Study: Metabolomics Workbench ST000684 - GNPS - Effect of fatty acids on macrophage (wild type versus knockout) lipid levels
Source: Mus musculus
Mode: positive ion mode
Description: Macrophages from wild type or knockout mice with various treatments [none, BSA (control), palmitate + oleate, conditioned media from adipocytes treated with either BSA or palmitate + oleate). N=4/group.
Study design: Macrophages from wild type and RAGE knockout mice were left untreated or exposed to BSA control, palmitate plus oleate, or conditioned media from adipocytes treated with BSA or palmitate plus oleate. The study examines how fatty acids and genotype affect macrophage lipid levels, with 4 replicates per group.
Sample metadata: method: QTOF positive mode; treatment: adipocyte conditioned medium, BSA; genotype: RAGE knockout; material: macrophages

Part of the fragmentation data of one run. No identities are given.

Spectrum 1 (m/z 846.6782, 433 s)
{184.0725, 104},
{788.6172, 999}

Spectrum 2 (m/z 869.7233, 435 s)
{184.0721, 129},
{684.6002, 55},
{811.6689, 999},
{812.6725, 22},
{869.7182, 188}

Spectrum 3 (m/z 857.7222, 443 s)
{184.0731, 138},
{716.6301, 44},
{798.6258, 26},
{799.6674, 999},
{857.7346, 136}

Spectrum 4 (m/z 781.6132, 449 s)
{266.2845, 23},
{267.2868, 21},
{279.2680, 32},
{364.2622, 404},
{365.2650, 276},
{389.3077, 109},
{390.3069, 162},
{391.2805, 23},
{391.3213, 82},
{392.3077, 167},
{393.2970, 46},
{417.3380, 721},
{418.3416, 999},
{540.3457, 45},
{541.3490, 88},
{639.5757, 42},
{640.5770, 593},
{763.5854, 63}

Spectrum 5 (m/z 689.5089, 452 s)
{184.0651, 13},
{279.1605, 31},
{327.2575, 50},
{351.2289, 35},
{393.2852, 18},
{406.3088, 37},
{503.3107, 41},
{549.4728, 43},
{654.6350, 47},
{672.5557, 84},
{689.5177, 999}

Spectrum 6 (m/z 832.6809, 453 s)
{184.0716, 100},
{612.6091, 25},
{613.6045, 21},
{630.6186, 44},
{774.6384, 999},
{803.1270, 43},
{803.6260, 35}

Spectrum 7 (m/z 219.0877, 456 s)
{54.9889, 67},
{98.9766, 999},
{133.1013, 83},
{158.9919, 136},
{159.0335, 354},
{203.1481, 196}

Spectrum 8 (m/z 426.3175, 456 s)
{79.0544, 7},
{86.0971, 17},
{104.1044, 10},
{118.9189, 25},
{162.9464, 185},
{163.9483, 21},
{184.0707, 30},
{222.0197, 95},
{223.0219, 19},
{264.2691, 178},
{265.2740, 30},
{285.1908, 11},
{307.2007, 7},
{374.3823, 32},
{396.7805, 17},
{404.3206, 6},
{409.4329, 17},
{417.3153, 168},
{417.8135, 57},
{417.8353, 13},
{426.3191, 999}

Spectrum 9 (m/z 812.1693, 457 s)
{184.0728, 680},
{185.0781, 56},
{626.5709, 31},
{626.5948, 58},
{627.5482, 510},
{628.6008, 56},
{629.5880, 39},
{649.6342, 37},
{652.5849, 91},
{652.6284, 41},
{653.5883, 61},
{653.6306, 32},
{750.5544, 51},
{750.5851, 145},
{751.5757, 154},
{752.5610, 34},
{752.5837, 131},
{753.5229, 36},
{753.5850, 121},
{753.6272, 40},
{776.5845, 103},
{777.5917, 142},
{787.6757, 591},
{788.6747, 579},
{789.6837, 94},
{809.6534, 769},
{810.6531, 999},
{812.1644, 344}

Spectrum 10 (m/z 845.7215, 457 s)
{184.0730, 155},
{787.6689, 999},
{845.7189, 145}

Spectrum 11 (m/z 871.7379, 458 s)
{184.0728, 156},
{813.6849, 999},
{814.6843, 31},
{871.7391, 162}

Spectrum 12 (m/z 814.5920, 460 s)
{124.9996, 55},
{184.0725, 999},
{185.0756, 369},
{796.6785, 188},
{812.0865, 84}

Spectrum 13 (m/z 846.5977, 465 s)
{164.0090, 10},
{184.0732, 32},
{316.2894, 14},
{630.6111, 11},
{648.6277, 92},
{661.6139, 86},
{663.5708, 11},
{666.6413, 105},
{683.6148, 11},
{684.6472, 396},
{705.5812, 59},
{786.5101, 9},
{786.5399, 12},
{787.5638, 28},
{787.5925, 9},
{787.6642, 10},
{788.6608, 165},
{803.5578, 45},
{828.7034, 8},
{846.6036, 999}

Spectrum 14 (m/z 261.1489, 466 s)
{98.9785, 999},
{99.9770, 228},
{140.0010, 362},
{141.0043, 575},
{158.9985, 197},
{159.0130, 79},
{159.0344, 158},
{159.9965, 158},
{160.0309, 198},
{177.0629, 83},
{178.0569, 42},
{201.0237, 177},
{201.0661, 266},
{226.1815, 141}

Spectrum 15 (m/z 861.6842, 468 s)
{184.0707, 35},
{185.0808, 14},
{186.0761, 5},
{264.2623, 5},
{293.2135, 11},
{633.5748, 56},
{633.5989, 11},
{678.5961, 9},
{678.6240, 32},
{774.6015, 32},
{774.6255, 9},
{802.5582, 7},
{802.6082, 98},
{802.6751, 21},
{802.6948, 9},
{803.6398, 34},
{803.6896, 199},
{824.6697, 28},
{832.1271, 9},
{858.9178, 9},
{861.6743, 999}

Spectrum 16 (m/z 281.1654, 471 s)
{65.0423, 23},
{121.0264, 42},
{122.0302, 37},
{123.0322, 33},
{149.0226, 608},
{150.0257, 818},
{151.0272, 999},
{205.0834, 45},
{206.0879, 89},
{207.0919, 186},
{239.1525, 27},
{281.1670, 242}

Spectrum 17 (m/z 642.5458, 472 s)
{147.1168, 31},
{240.2647, 59},
{293.2241, 38},
{311.2482, 23},
{385.2719, 999},
{607.5320, 35},
{607.5779, 43},
{625.5093, 64},
{625.5402, 46},
{642.5539, 579}

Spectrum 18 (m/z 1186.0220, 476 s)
{591.4953, 317},
{616.5605, 24},
{617.5125, 999},
{1186.0297, 419}

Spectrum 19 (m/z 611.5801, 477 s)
{59.0635, 24},
{311.2579, 76},
{313.2736, 448},
{339.2894, 427},
{341.3039, 78},
{577.5174, 999},
{595.5322, 85},
{611.5728, 67}

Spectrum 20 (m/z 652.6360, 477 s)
{59.0624, 111},
{264.2671, 13},
{286.2780, 16},
{311.2457, 5},
{314.2705, 5},
{328.2912, 7},
{381.2999, 55},
{409.3264, 7},
{537.4793, 8},
{537.5145, 7},
{547.4709, 37},
{576.5563, 8},
{576.5792, 12},
{585.5875, 9},
{594.5876, 10},
{603.5888, 7},
{617.5417, 15},
{617.5603, 11},
{617.6188, 5},
{634.5773, 8},
{634.6183, 52},
{635.5377, 8},
{635.5871, 16},
{635.6100, 5},
{650.5482, 8},
{652.6321, 999}

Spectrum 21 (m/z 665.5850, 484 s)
{270.2218, 25},
{271.2300, 19},
{288.2438, 20},
{289.2419, 35},
{311.2479, 26},
{337.2699, 21},
{339.2910, 58},
{340.2827, 22},
{340.2959, 87},
{341.3031, 37},
{342.3095, 109},
{343.3179, 119},
{344.3162, 73},
{363.2744, 48},
{365.3052, 82},
{366.3077, 118},
{394.3441, 36},
{496.2622, 24},
{497.2646, 22},
{550.4946, 140},
{551.4954, 27},
{553.3285, 37},
{609.3914, 90},
{630.5535, 586},
{648.4593, 30},
{648.5453, 70},
{648.5733, 120},
{665.5862, 999}

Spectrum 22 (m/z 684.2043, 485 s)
{147.0666, 16},
{207.0329, 23},
{221.0838, 46},
{266.9974, 22},
{281.0515, 30},
{295.1064, 13},
{324.9820, 9},
{341.0176, 162},
{355.0692, 115},
{400.9827, 21},
{415.0366, 8},
{427.7163, 8},
{429.0889, 286},
{474.9966, 7},
{489.0571, 10},
{651.1350, 10},
{684.2028, 999}

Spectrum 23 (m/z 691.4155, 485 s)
{264.2659, 53},
{301.1411, 261},
{343.3148, 88},
{388.2903, 35},
{389.3019, 39},
{413.2660, 999},
{550.4696, 23},
{550.5093, 38},
{576.5068, 176},
{628.6136, 122},
{656.5199, 34},
{673.7022, 25},
{674.5439, 33},
{674.5825, 173},
{691.4119, 387}

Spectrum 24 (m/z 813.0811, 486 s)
{184.0733, 999},
{341.3073, 22},
{627.5347, 89},
{628.5419, 450},
{633.6078, 33},
{633.6356, 39},
{650.6411, 54},
{650.6659, 44},
{651.6216, 21},
{651.6481, 107},
{794.6884, 28},
{795.6849, 107},
{811.0991, 34}

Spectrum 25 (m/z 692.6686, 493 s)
{59.0627, 107},
{264.2657, 8},
{301.1409, 39},
{302.1430, 25},
{413.2670, 82},
{414.2675, 139},
{551.5037, 6},
{577.5154, 277},
{616.6003, 38},
{634.6099, 9},
{657.5754, 11},
{675.4986, 11},
{690.4575, 7},
{692.6660, 999}

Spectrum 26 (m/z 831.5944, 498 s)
{184.0728, 999},
{185.0753, 234},
{186.0773, 79},
{492.3731, 64},
{632.6332, 39},
{690.6397, 54},
{751.1439, 43},
{794.6921, 52},
{813.7044, 52}

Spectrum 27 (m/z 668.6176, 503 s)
{88.1150, 29},
{264.2654, 56},
{265.2672, 21},
{265.2827, 19},
{282.2811, 17},
{339.2846, 13},
{340.2803, 11},
{340.2999, 14},
{341.2879, 13},
{368.3087, 11},
{369.3211, 14},
{551.4958, 17},
{553.5012, 143},
{553.5264, 37},
{564.5548, 16},
{587.5826, 22},
{587.6096, 14},
{605.6013, 165},
{619.5588, 23},
{623.5950, 15},
{623.6188, 102},
{632.6434, 21},
{633.5711, 113},
{650.6099, 20},
{650.6406, 35},
{651.5983, 33},
{651.6310, 12},
{668.6179, 999}

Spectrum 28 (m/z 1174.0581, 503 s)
{264.2570, 34},
{282.2807, 35},
{534.5645, 54},
{534.5744, 24},
{547.2603, 128},
{552.5764, 73},
{577.5141, 470},
{577.5437, 75},
{593.4990, 38},
{604.6104, 77},
{619.5158, 999},
{620.5273, 78},
{622.6076, 78},
{630.6180, 65},
{645.5455, 66},
{1114.5560, 35},
{1174.0657, 191}

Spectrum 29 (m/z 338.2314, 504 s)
{57.0698, 37},
{59.0628, 999},
{60.0628, 100},
{60.0688, 85},
{60.0825, 286},
{69.0706, 40},
{83.0880, 75},
{84.0818, 49},
{85.1073, 27},
{88.1123, 94},
{97.1000, 29},
{114.0949, 31},
{125.0981, 44},
{139.1134, 57},
{149.0224, 83},
{156.1430, 24},
{196.0989, 27},
{205.0855, 84},
{255.1307, 78},
{255.1510, 62},
{256.2644, 23},
{279.1544, 142},
{280.0960, 49},
{280.1645, 49},
{303.2963, 51},
{303.3135, 110},
{321.2453, 87},
{321.3115, 60}

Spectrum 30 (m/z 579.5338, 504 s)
{301.1412, 735},
{579.5353, 999}

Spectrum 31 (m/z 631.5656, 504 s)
{252.2679, 99},
{253.2700, 76},
{264.2677, 999},
{265.2716, 780},
{282.2792, 176},
{283.2823, 130},
{601.6063, 126},
{613.6111, 449},
{629.6111, 29}

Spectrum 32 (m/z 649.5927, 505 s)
{252.2682, 70},
{253.2712, 51},
{264.2679, 393},
{265.2716, 343},
{282.2792, 113},
{283.2825, 84},
{601.6109, 88},
{613.6114, 336},
{630.6152, 22},
{631.6208, 999}

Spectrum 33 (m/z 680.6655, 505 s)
{59.0630, 187},
{264.2681, 18},
{381.3017, 7},
{409.3309, 9},
{439.2006, 10},
{495.2658, 36},
{551.3260, 36},
{575.5076, 7},
{604.6022, 70},
{607.3871, 62},
{622.6154, 16},
{662.6399, 6},
{663.4528, 200},
{664.4532, 6},
{678.4933, 11},
{680.6643, 999}

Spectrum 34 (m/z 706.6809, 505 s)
{59.0630, 250},
{184.0705, 5},
{264.2678, 23},
{605.6014, 17},
{612.6069, 9},
{630.6162, 111},
{648.6290, 28},
{704.4306, 15},
{706.6803, 999}

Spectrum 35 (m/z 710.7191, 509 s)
{59.0638, 10},
{88.1119, 194},
{89.1146, 22},
{264.2692, 27},
{411.3299, 10},
{552.4940, 9},
{586.5880, 10},
{587.5840, 19},
{604.6119, 68},
{605.5997, 101},
{615.6304, 8},
{622.5965, 16},
{622.6260, 17},
{623.6180, 45},
{628.5723, 8},
{628.6036, 19},
{631.6310, 10},
{633.6138, 11},
{644.5745, 8},
{644.6045, 8},
{666.5717, 25},
{670.6196, 29},
{675.5786, 25},
{692.5301, 13},
{693.5364, 11},
{693.6550, 13},
{693.6973, 8},
{710.7158, 999}

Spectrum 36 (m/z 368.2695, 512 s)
{88.1124, 999},
{89.1158, 522},
{90.1190, 81},
{102.1284, 25},
{149.0195, 26},
{199.9682, 22},
{267.1374, 20},
{323.3124, 22},
{351.2241, 23},
{351.2471, 55}

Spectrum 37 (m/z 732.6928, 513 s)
{59.0629, 70},
{101.1059, 20},
{184.0721, 641},
{257.2091, 20},
{477.3955, 40},
{591.5342, 42},
{631.6074, 23},
{633.6347, 53},
{645.6202, 45},
{645.6493, 20},
{732.6978, 999}

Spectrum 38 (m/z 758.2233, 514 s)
{147.0646, 18},
{184.0717, 11},
{207.0309, 14},
{221.0835, 35},
{266.9988, 8},
{281.0501, 170},
{295.1039, 9},
{326.9635, 12},
{341.0173, 77},
{355.0685, 58},
{415.0334, 60},
{429.0877, 96},
{475.0036, 6},
{503.1057, 138},
{741.1899, 6},
{755.7941, 6},
{758.2212, 999}

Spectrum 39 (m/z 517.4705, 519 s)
{81.0717, 9},
{123.1168, 71},
{124.1188, 8},
{301.1365, 32},
{381.3038, 13},
{444.3802, 11},
{444.4073, 9},
{480.9204, 64},
{481.4190, 6},
{517.4742, 999}

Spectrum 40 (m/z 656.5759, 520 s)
{183.1747, 17},
{309.0409, 15},
{383.3165, 146},
{411.3460, 146},
{439.3768, 437},
{467.4058, 92},
{495.4392, 172},
{517.4724, 23},
{517.9695, 20},
{523.4690, 30},
{579.3596, 9},
{591.3557, 10},
{591.3859, 15},
{621.5682, 13},
{656.5799, 999}

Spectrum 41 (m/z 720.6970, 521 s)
{59.0618, 49},
{88.1116, 16},
{102.1285, 9},
{184.0728, 80},
{313.1407, 16},
{342.3189, 10},
{343.3074, 17},
{344.3022, 8},
{418.3477, 15},
{419.3355, 17},
{579.5327, 156},
{605.5476, 317},
{621.6302, 12},
{633.6440, 9},
{644.6382, 26},
{662.6376, 13},
{667.6646, 9},
{685.4158, 10},
{685.5812, 9},
{685.6202, 28},
{702.6320, 9},
{702.7081, 15},
{703.4911, 21},
{703.5298, 15},
{703.5955, 8},
{703.6213, 29},
{703.6801, 26},
{720.6958, 999}

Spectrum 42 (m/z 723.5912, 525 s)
{579.3563, 17},
{580.3630, 54},
{625.5198, 21},
{663.4572, 70},
{706.5022, 842},
{723.5876, 999}

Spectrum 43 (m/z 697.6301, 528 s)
{59.0624, 184},
{313.2697, 53},
{369.3486, 58},
{370.3500, 44},
{407.3623, 102},
{408.3657, 81},
{413.2698, 46},
{426.3829, 127},
{475.2945, 126},
{568.3270, 90},
{577.5200, 498},
{580.5356, 133},
{581.5404, 46},
{582.5500, 687},
{598.5400, 65},
{599.5036, 999},
{624.3812, 157},
{630.5791, 47},
{630.6179, 47},
{634.6276, 57},
{637.5109, 86},
{639.6509, 48},
{648.6225, 82},
{662.6187, 165},
{679.5714, 53},
{680.4688, 154},
{680.5514, 128},
{695.4305, 116}

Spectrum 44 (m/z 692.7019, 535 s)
{59.0625, 104},
{265.2484, 9},
{301.1400, 60},
{302.1412, 37},
{413.2640, 119},
{414.2698, 184},
{577.5167, 397},
{634.6465, 24},
{674.6299, 9},
{675.4955, 21},
{675.6841, 29},
{690.5218, 10},
{692.7037, 999}

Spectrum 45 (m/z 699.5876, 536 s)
{105.0007, 9},
{357.2869, 8},
{375.2967, 8},
{421.2287, 7},
{429.3040, 34},
{579.5359, 56},
{579.5643, 6},
{601.5210, 67},
{626.5884, 16},
{664.6155, 8},
{697.3824, 8},
{699.5947, 999}

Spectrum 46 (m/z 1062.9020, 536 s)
{413.2678, 88},
{627.5359, 22},
{655.5535, 24},
{672.6247, 999},
{673.6317, 24},
{1059.5499, 21}

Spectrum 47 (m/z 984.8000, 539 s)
{282.2755, 8},
{310.3129, 5},
{380.2508, 6},
{577.5187, 144},
{579.5333, 11},
{605.5489, 209},
{984.7994, 999}

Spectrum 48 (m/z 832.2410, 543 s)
{147.0650, 6},
{184.0716, 6},
{207.0299, 7},
{221.0841, 34},
{266.9978, 9},
{281.0495, 64},
{295.1010, 7},
{341.0199, 24},
{355.0695, 195},
{400.9824, 8},
{415.0371, 20},
{429.0891, 32},
{489.0499, 7},
{503.1064, 31},
{577.1246, 17},
{647.5965, 7},
{691.6527, 23},
{745.4753, 6},
{814.7783, 6},
{815.2100, 10},
{832.2405, 999}

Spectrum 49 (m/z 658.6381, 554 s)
{360.3518, 139},
{640.6300, 999}

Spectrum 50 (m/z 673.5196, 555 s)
{358.3408, 130},
{575.5010, 28},
{638.4677, 25},
{638.6151, 999},
{640.6332, 31},
{673.5109, 25}

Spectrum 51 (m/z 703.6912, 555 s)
{184.0728, 309},
{255.2100, 32},
{340.3005, 13},
{343.2513, 24},
{344.2722, 8},
{360.3435, 10},
{559.4567, 11},
{562.5383, 9},
{605.4738, 8},
{605.5340, 10},
{605.5529, 10},
{640.6163, 18},
{640.6473, 18},
{643.6469, 12},
{685.6265, 8},
{685.6678, 22},
{685.7108, 13},
{701.4476, 9},
{703.6941, 999}
